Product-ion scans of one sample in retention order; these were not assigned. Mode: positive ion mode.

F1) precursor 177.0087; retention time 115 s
[76.9987,52] [86.0035,275] [86.9959,113] [87.9968,65] [95.0090,999] [96.0065,219] [97.0044,115] [104.0145,458] [105.0123,103] [108.9972,46] [116.0066,212] [117.0049,71] [118.0001,71] [125.0128,86] [126.0097,48] [147.0034,43]

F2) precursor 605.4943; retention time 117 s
[137.9238,133] [150.9531,56] [152.9478,627] [155.9348,227] [168.9615,75] [170.9574,999] [171.9596,56] [172.9564,80] [173.9468,90] [185.9702,52] [188.9677,92] [245.9379,111] [247.9352,110] [259.9337,57] [321.9277,97] [453.9639,63] [489.4879,64] [527.4852,61] [536.4833,115] [544.4908,96] [545.4904,777] [545.9885,220] [546.4913,130] [565.9695,128] [566.4819,168] [575.4938,223] [575.9896,82] [576.5029,65]

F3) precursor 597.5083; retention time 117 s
[152.9486,64] [154.9858,74] [170.9558,121] [188.9651,60] [247.9344,43] [249.9023,56] [256.9659,41] [265.9545,44] [321.9458,46] [339.0440,47] [395.4858,92] [433.9482,49] [451.4958,53] [453.9471,48] [490.4981,43] [498.4986,58] [519.4929,190] [519.5687,41] [528.4349,41] [528.5006,999] [528.9986,268] [529.4976,68] [537.4996,195] [545.9590,75] [565.8762,41] [565.9659,70]

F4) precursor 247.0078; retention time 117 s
[90.9050,74] [97.0084,106] [108.9153,112] [125.0009,212] [126.9287,80] [140.9977,148] [143.0127,466] [143.9826,340] [153.8957,202] [159.0078,999] [168.9173,190] [168.9907,380] [171.9051,281] [186.9289,502] [186.9686,65] [187.0028,710] [187.9343,47] [189.9161,136] [204.9398,66]

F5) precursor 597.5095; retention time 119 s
[95.0105,43] [152.9487,44] [172.9966,93] [247.9281,45] [321.9215,61] [334.0182,41] [395.4873,50] [433.9414,81] [451.4921,106] [460.4890,47] [507.5038,102] [519.4514,46] [519.4943,124] [519.9990,45] [528.5010,999] [528.9995,233] [529.5005,63] [537.5012,175] [545.9824,43] [565.9551,53]

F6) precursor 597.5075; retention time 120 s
[95.0099,67] [136.9751,61] [247.9307,68] [453.9610,46] [472.4909,58] [498.4957,68] [519.4909,279] [519.9915,52] [528.4983,999] [528.9981,118] [529.4995,41] [537.5084,149] [545.9490,64] [565.9733,77]

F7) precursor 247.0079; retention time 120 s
[88.0017,46] [90.9039,147] [99.0046,78] [108.9143,74] [109.9745,50] [125.0016,231] [125.9699,42] [126.9216,44] [140.9953,305] [143.0128,490] [143.9853,279] [153.8950,273] [159.0069,999] [160.0095,69] [168.9180,318] [168.9900,382] [171.9039,448] [186.9291,957] [187.0029,777] [189.9161,175] [204.9391,103]

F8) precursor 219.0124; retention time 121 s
[97.0077,82] [99.0036,94] [110.9867,42] [122.9863,87] [125.9723,43] [140.9970,148] [143.9290,61] [143.9846,238] [158.9544,85] [159.0075,999] [176.9747,50] [200.9981,72] [219.0141,104]

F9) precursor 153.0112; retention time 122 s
[72.9380,55] [74.9278,122] [78.9952,508] [79.0112,66] [88.9919,116] [89.9046,48] [90.9801,57] [97.0076,999] [100.9979,73] [101.0155,323] [104.9961,189] [106.9761,66] [107.9867,41] [108.9894,59] [109.0130,165] [110.0195,41] [118.0008,43] [118.0172,178] [122.9688,241] [123.0069,156] [132.0138,41] [138.9993,189] [139.0215,54] [140.9806,532] [141.0190,272] [141.9884,197] [142.9951,67] [150.9653,146]

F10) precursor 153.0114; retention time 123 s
[78.9946,253] [79.0205,65] [90.9785,86] [97.0080,999] [101.0162,246] [104.9951,167] [107.9856,45] [108.9880,123] [109.0121,217] [110.0181,92] [118.0174,84] [122.9653,105] [123.0094,267] [125.9934,47] [132.0130,47] [140.9792,276] [141.0171,367] [141.9882,136] [142.9930,75] [150.9674,145]

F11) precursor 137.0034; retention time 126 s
[76.9966,56] [77.9878,345] [86.0030,335] [86.9928,739] [87.9974,85] [95.0090,999] [95.9992,666] [97.0068,116] [99.0068,56] [100.0010,62] [104.0155,454] [116.0069,324] [125.0105,81]

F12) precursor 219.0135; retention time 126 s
[115.0542,44] [117.0157,84] [122.9834,78] [140.9978,45] [142.0031,45] [143.9299,175] [143.9834,328] [145.9796,46] [158.9558,82] [159.0067,999] [168.9486,53] [219.0142,259]

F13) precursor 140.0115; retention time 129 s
[78.9957,524] [79.0217,41] [80.9910,116] [88.9929,86] [90.9873,55] [92.9761,55] [97.0078,999] [99.0029,938] [103.9536,44] [104.9542,55] [107.9590,82] [109.9734,42] [110.0082,65] [116.9727,85] [119.0163,44] [122.9681,46] [123.9777,79] [125.0016,51] [125.9722,117] [134.9624,49]

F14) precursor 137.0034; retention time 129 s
[76.9988,66] [77.9875,381] [86.0035,286] [86.9921,517] [95.0095,999] [95.9997,619] [97.0044,112] [104.0139,318] [116.0055,54] [116.9967,41] [120.9633,41]

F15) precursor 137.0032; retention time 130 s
[76.9974,159] [77.9878,287] [78.9859,65] [86.0022,158] [86.9924,571] [95.0091,999] [95.9989,769] [97.0039,112] [102.9504,49] [104.0148,408] [116.0049,159] [118.9484,54] [125.0119,48]

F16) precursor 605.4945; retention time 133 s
[137.0647,62] [137.9275,143] [147.0818,48] [152.9474,379] [154.9441,72] [154.9892,64] [155.9347,143] [168.9664,63] [170.9174,45] [170.9585,859] [171.9610,94] [173.9456,126] [175.9913,62] [188.9669,213] [232.9250,46] [246.9177,74] [247.9284,81] [319.9340,48] [527.4913,97] [545.0808,62] [545.4925,999] [545.9919,127] [546.4937,115] [565.9570,104] [566.4897,65] [566.9829,91] [575.4912,87] [576.0033,47]

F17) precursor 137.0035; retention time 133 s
[74.0141,55] [77.9875,308] [86.0022,242] [86.9931,959] [87.9973,42] [95.0087,999] [95.9991,772] [97.0032,97] [102.9528,55] [104.0137,544] [105.0099,63] [107.0070,56] [116.0053,202]

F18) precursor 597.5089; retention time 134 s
[136.9741,139] [140.9694,47] [154.9845,58] [160.9535,41] [161.0035,48] [172.9927,55] [173.9426,56] [177.0605,46] [249.9928,44] [299.0665,49] [441.0740,55] [451.2539,58] [472.5136,41] [489.4950,46] [498.5044,63] [498.7593,41] [507.5037,97] [519.4950,322] [519.9893,57] [528.4512,87] [528.4988,999] [528.9956,88] [537.5066,101] [540.0129,88] [545.9703,66] [554.1879,50] [565.9697,73] [566.9651,44]

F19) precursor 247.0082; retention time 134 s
[90.9032,197] [97.0074,66] [108.9134,97] [109.9774,103] [125.0039,260] [125.9754,43] [126.9263,42] [140.9951,237] [143.0117,635] [143.9841,477] [153.8947,363] [159.0087,999] [168.9181,434] [168.9926,254] [171.9051,590] [186.9002,50] [186.9289,819] [187.0022,631] [187.9283,47] [189.9143,157] [204.9362,44]

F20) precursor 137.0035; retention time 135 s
[76.9991,108] [77.9874,247] [78.0117,49] [86.0039,200] [86.9929,674] [87.9899,82] [95.0088,864] [95.9989,999] [96.9989,41] [104.0139,481] [116.0058,66]

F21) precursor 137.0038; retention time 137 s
[76.9956,147] [77.9859,201] [86.0041,341] [86.9932,999] [95.0094,914] [95.9987,709] [97.0002,137] [102.9531,41] [104.0137,516] [116.0079,90] [125.0118,88]

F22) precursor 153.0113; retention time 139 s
[71.9428,49] [72.9388,63] [74.9322,93] [78.9966,415] [88.9168,153] [88.9966,48] [97.0080,999] [101.0154,223] [102.9780,88] [104.9943,173] [106.9771,80] [108.9853,61] [109.9628,45] [111.0247,66] [115.0186,93] [117.0213,54] [118.0175,113] [119.0262,70] [122.9668,52] [123.0075,52] [125.9457,65] [132.0138,49] [138.9505,47] [139.0020,74] [140.9801,433] [141.0172,322] [141.9919,127]

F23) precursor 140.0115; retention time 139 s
[78.9953,212] [80.0577,102] [80.9909,109] [88.9861,79] [90.9982,76] [94.9729,81] [97.0078,999] [99.0045,902] [104.9648,211] [108.9699,86] [110.0054,112] [111.0037,64] [116.9713,91] [121.9747,83] [122.9868,70] [123.9808,56] [124.9641,285] [125.0041,73] [125.9724,120] [132.0047,127]

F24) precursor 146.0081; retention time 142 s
[70.9592,106] [72.9377,292] [74.9841,71] [77.9129,48] [77.9850,130] [78.0128,107] [86.0034,333] [86.9935,439] [87.9065,60] [88.9667,170] [89.9166,50] [90.9483,202] [91.9438,69] [93.9554,67] [95.0095,999] [95.9992,193] [97.0066,77] [100.9459,48] [103.9005,53] [104.0150,514] [106.9707,80] [108.9569,73] [109.9516,100] [115.9272,52] [116.9113,220] [118.9058,102] [125.0109,139] [134.9193,190]

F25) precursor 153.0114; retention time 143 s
[74.9307,68] [78.9972,416] [90.9476,80] [97.0075,999] [101.0146,150] [104.9924,140] [106.9731,68] [108.9775,42] [109.0137,120] [110.0197,169] [118.0188,53] [122.9673,114] [123.0099,45] [124.9748,63] [136.9858,40] [139.0009,128] [140.9789,218] [141.0162,140] [141.9874,172] [142.9935,76] [150.9738,102]

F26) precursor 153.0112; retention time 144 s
[74.9308,84] [77.0392,61] [78.9966,312] [88.9532,48] [88.9913,181] [90.9499,46] [97.0079,999] [101.0160,220] [104.9939,201] [108.9587,90] [108.9886,94] [109.0154,167] [110.0197,236] [115.0154,52] [117.9147,96] [118.0168,160] [122.9688,145] [123.0084,206] [123.9776,151] [124.9898,202] [125.9207,79] [127.0033,165] [137.9302,57] [139.0034,133] [140.9800,421] [141.0135,174] [141.9680,55] [142.9820,48]

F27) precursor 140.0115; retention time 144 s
[78.9573,58] [78.9973,150] [80.9891,73] [88.9903,110] [90.9825,165] [93.9823,86] [96.9718,106] [97.0083,999] [99.0022,567] [101.9911,93] [106.9569,190] [107.0089,113] [109.9853,61] [110.9864,88] [117.0122,166] [118.9921,85] [119.9937,40] [120.0647,45] [120.9918,52] [122.9837,67] [124.9343,118] [124.9611,51] [125.0010,112] [125.9706,57] [127.9551,156] [137.9494,117]

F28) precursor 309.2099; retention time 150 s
[74.9303,327] [79.0180,177] [79.0531,270] [81.0681,181] [91.0539,232] [93.0708,115] [95.0468,164] [105.0703,227] [107.0491,227] [107.0854,289] [109.0997,109] [119.0878,116] [135.0823,226] [135.1181,119] [137.1000,119] [147.0813,183] [152.9474,401] [161.0998,103] [163.1152,102] [170.9557,999] [188.9671,494] [189.1172,125] [211.0703,128] [217.0728,116] [230.9561,197] [247.0856,139] [248.9753,214] [273.1856,173]

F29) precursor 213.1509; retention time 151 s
[79.0547,151] [81.0684,558] [83.0850,257] [86.0035,145] [95.0093,706] [97.0672,149] [104.0143,577] [105.0724,82] [107.0879,298] [113.0195,122] [116.9951,83] [125.0098,170] [125.0979,324] [135.0823,160] [135.1192,135] [137.1019,99] [145.0985,84] [147.1153,173] [149.1351,138] [155.0372,106] [157.0156,92] [167.0565,82] [171.1066,82] [186.0935,82] [189.0451,284] [189.9715,98] [195.1378,734] [213.1497,999]

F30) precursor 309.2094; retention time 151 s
[74.9295,669] [79.0190,80] [93.0695,121] [97.0972,85] [102.9405,79] [116.9681,70] [136.9775,100] [137.0427,80] [137.0586,88] [137.9208,121] [139.0055,87] [152.9459,844] [154.9820,78] [170.9566,805] [173.9012,97] [173.9434,82] [184.9785,93] [188.9344,96] [188.9672,999] [189.9688,100] [193.0593,151] [203.0588,71] [206.9791,138] [221.0805,80] [230.9597,327] [248.9343,77] [248.9674,309] [271.1149,68]

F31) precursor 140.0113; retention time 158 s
[78.9953,283] [79.0165,136] [80.9761,119] [80.9940,190] [97.0072,771] [97.9903,125] [99.0032,999] [108.9823,75] [109.9779,155] [110.0071,86] [113.0182,74] [118.0185,79] [119.0155,236] [122.9620,74] [124.9641,733] [125.9747,51] [127.9864,65]

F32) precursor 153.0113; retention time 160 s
[74.9330,225] [78.9939,213] [79.0206,190] [79.0451,55] [88.9613,42] [89.0402,66] [90.9023,52] [97.0083,999] [101.0121,116] [104.9595,42] [109.0144,74] [110.0201,252] [118.0175,161] [122.9701,214] [123.0077,355] [139.0022,196] [140.9570,46] [140.9798,128] [141.0177,298] [141.9898,74] [150.9694,45]

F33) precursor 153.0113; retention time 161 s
[74.9305,61] [78.9951,374] [79.0235,112] [88.9944,58] [90.9784,120] [97.0091,999] [100.9960,59] [101.0139,225] [104.9599,72] [104.9964,53] [105.0671,48] [108.9893,77] [109.0122,254] [109.0636,46] [109.1240,73] [110.0213,350] [115.0173,160] [116.9903,51] [118.0174,60] [120.9505,55] [122.9699,136] [123.0080,276] [125.0032,76] [131.0163,41] [138.9990,80] [140.9796,349] [141.0161,359]

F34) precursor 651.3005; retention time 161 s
[79.0208,999] [107.0853,51] [111.0876,53] [133.1081,55] [147.0872,60] [153.0106,152] [163.0403,63] [183.1105,57] [195.0974,42] [209.0600,47] [229.0850,80] [239.1422,52] [241.0989,42] [261.1267,44] [273.0267,56] [290.1404,58] [294.1286,45] [318.1392,46] [357.1275,42] [365.0646,58] [393.0591,44] [422.1920,50] [431.8764,49] [434.2034,63] [445.1803,56] [450.2245,44] [480.2362,141] [520.2344,63]

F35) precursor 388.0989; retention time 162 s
[79.0206,999] [119.0875,193] [128.9858,93] [134.9772,186] [152.9908,363] [157.1021,164] [170.9597,182] [171.0022,117] [172.9517,136] [185.0990,114] [190.9631,147] [191.0335,96] [197.0465,195] [199.0643,304] [201.0471,112] [207.0423,119] [215.0568,93] [225.0449,177] [243.0558,278] [249.0464,112] [252.0694,104] [259.0733,129] [277.0776,103] [283.0779,119] [295.0775,138] [305.0742,107] [328.0829,129] [349.0912,290]

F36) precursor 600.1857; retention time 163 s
[79.0227,76] [123.1150,119] [135.0629,82] [136.9755,152] [143.0823,136] [177.0986,74] [179.0893,87] [223.0810,88] [277.0810,104] [277.8990,82] [291.1040,126] [295.1068,96] [300.1021,106] [333.1560,79] [394.1054,92] [471.1778,78] [517.0094,78] [517.1741,82] [531.1699,999] [531.3186,83] [531.6778,494] [532.1904,231] [534.8483,83] [540.1761,422] [540.6780,177] [561.1789,110] [582.0982,73] [583.2270,75]

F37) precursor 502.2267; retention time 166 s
[308.1291,137] [322.1067,93] [336.1240,183] [337.1312,187] [338.1354,41] [352.1544,999] [353.1567,151]

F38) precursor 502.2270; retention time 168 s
[294.1147,79] [308.1293,151] [320.1276,64] [322.1082,214] [323.1115,56] [336.1255,300] [337.1314,283] [338.1328,41] [352.1553,999] [353.1598,218]

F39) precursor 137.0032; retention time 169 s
[76.9982,64] [77.9879,185] [78.9842,48] [86.0015,125] [86.9570,55] [86.9926,999] [87.9949,70] [95.0089,979] [95.9988,819] [97.0002,102] [104.0143,515] [116.0064,50] [116.9926,41] [125.0108,94]

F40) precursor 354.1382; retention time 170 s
[89.0385,44] [91.0525,42] [116.0499,452] [117.0530,65] [134.0592,113] [144.0452,283] [145.0462,55] [147.0447,409] [162.0564,74] [174.0564,999] [175.0608,132] [179.0726,170] [280.0981,49] [308.0937,183] [322.1057,58] [323.1161,286] [326.1360,108]

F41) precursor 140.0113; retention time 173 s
[78.9971,401] [87.9596,96] [88.9824,203] [89.9966,310] [97.0094,633] [98.9813,145] [99.0018,999] [110.9882,184] [115.0117,180] [117.0151,69] [118.0159,160] [119.0142,171] [122.9701,103] [123.9680,154] [124.9632,270] [125.9773,362]

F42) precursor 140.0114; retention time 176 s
[71.9841,72] [78.9966,127] [79.0189,126] [80.9928,84] [81.0130,99] [88.9925,174] [97.0083,999] [98.0030,57] [99.0033,268] [101.9929,96] [103.9951,62] [104.0165,106] [108.9703,161] [108.9921,76] [110.9278,44] [117.0160,143] [118.9945,46] [120.9794,83] [122.0191,53] [124.9632,434] [125.0006,203] [125.9730,60] [126.9818,87] [128.9959,52] [135.0223,65]

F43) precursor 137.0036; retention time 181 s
[76.9970,62] [77.9860,164] [86.0021,250] [86.9930,846] [87.9280,51] [87.9961,58] [95.0092,999] [95.9987,658] [104.0147,539] [116.0058,147] [125.0115,69]

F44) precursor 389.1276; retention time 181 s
[151.0401,51] [167.0320,56] [172.9556,65] [242.0568,74] [253.0495,75] [267.0620,53] [269.0391,49] [273.0383,52] [288.0656,48] [312.0625,64] [313.0688,80] [316.0580,119] [317.0587,47] [325.0678,53] [327.0870,54] [329.0291,56] [331.0840,121] [341.0640,121] [343.0832,47] [344.0581,62] [355.0804,133] [356.0936,68] [358.0706,48] [359.0771,555] [360.0833,104] [373.0899,94] [374.1014,105] [389.1269,999]

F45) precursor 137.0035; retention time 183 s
[77.9874,410] [79.0033,49] [79.0211,73] [86.0027,273] [86.9923,981] [87.1111,64] [87.9973,66] [95.0095,999] [95.9986,892] [104.0152,676] [105.0141,50] [107.9911,44] [116.0038,43] [116.9945,44] [125.0127,118]

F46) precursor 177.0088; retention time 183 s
[76.9967,78] [77.9881,43] [86.0026,282] [86.9955,141] [87.9973,51] [95.0092,999] [96.0056,292] [97.0028,58] [104.0147,575] [105.0129,106] [116.0072,213] [117.0045,168] [118.0013,104] [125.0110,110] [126.0088,50] [146.0080,56] [147.0060,139]

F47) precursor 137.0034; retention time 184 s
[76.9859,58] [76.9967,72] [77.9877,302] [86.0018,163] [86.9932,851] [95.0098,957] [95.9985,999] [96.9997,65] [99.0054,45] [102.9528,46] [104.0147,482] [109.9871,49] [116.0058,153]

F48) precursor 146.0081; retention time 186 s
[70.9402,45] [72.9354,56] [80.0118,41] [86.0017,147] [86.9919,372] [88.9681,46] [90.9481,208] [91.9473,48] [95.0100,999] [95.9996,155] [96.9772,46] [101.9167,45] [104.0134,275] [115.9986,66] [116.9090,102] [118.9101,43] [120.9607,43] [126.9705,49] [131.9772,45] [134.9197,106]

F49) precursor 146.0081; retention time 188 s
[71.9560,79] [72.9384,156] [74.0102,230] [75.9472,100] [76.9984,189] [77.9860,71] [78.9833,73] [86.0011,870] [86.9924,451] [88.9675,110] [90.9453,72] [95.0095,999] [95.9987,768] [96.9957,85] [104.0133,884] [106.9778,107] [107.9429,90] [108.9520,159] [116.0039,81] [116.9726,73] [117.9691,148] [118.9217,150] [118.9692,95] [123.9886,73] [124.9942,92] [125.0115,128] [127.9845,119] [134.9188,265]

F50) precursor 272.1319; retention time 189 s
[105.0337,121] [107.0113,210] [117.0568,164] [125.0064,135] [134.9806,138] [138.9349,122] [138.9532,199] [141.0164,367] [144.0807,511] [147.0641,235] [153.0917,149] [157.0107,353] [163.9628,133] [166.9285,125] [166.9985,346] [172.0772,999] [173.0802,305] [184.1129,136] [185.0058,500] [189.0800,142] [195.1342,133] [196.0731,176] [202.0825,659] [221.0487,173] [225.0594,252] [239.0986,306] [244.1027,125] [272.1308,827]

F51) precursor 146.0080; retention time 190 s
[70.9557,114] [71.9297,138] [72.9357,283] [77.9880,259] [78.0115,180] [79.0704,99] [85.9720,207] [86.0004,333] [86.9920,861] [87.9022,79] [87.9270,82] [88.9132,110] [88.9505,167] [90.9448,911] [91.9461,222] [95.0090,987] [96.0009,792] [96.0587,91] [101.9507,74] [102.0452,190] [104.0121,999] [108.1104,173] [116.9945,144] [119.9102,130] [134.9187,750] [136.9142,213] [138.9272,173] [139.0231,116]

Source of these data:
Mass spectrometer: Maxis II HD Bruker q-TOF
Preparation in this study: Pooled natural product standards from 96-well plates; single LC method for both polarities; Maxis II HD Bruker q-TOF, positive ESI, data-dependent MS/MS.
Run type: standard
Project: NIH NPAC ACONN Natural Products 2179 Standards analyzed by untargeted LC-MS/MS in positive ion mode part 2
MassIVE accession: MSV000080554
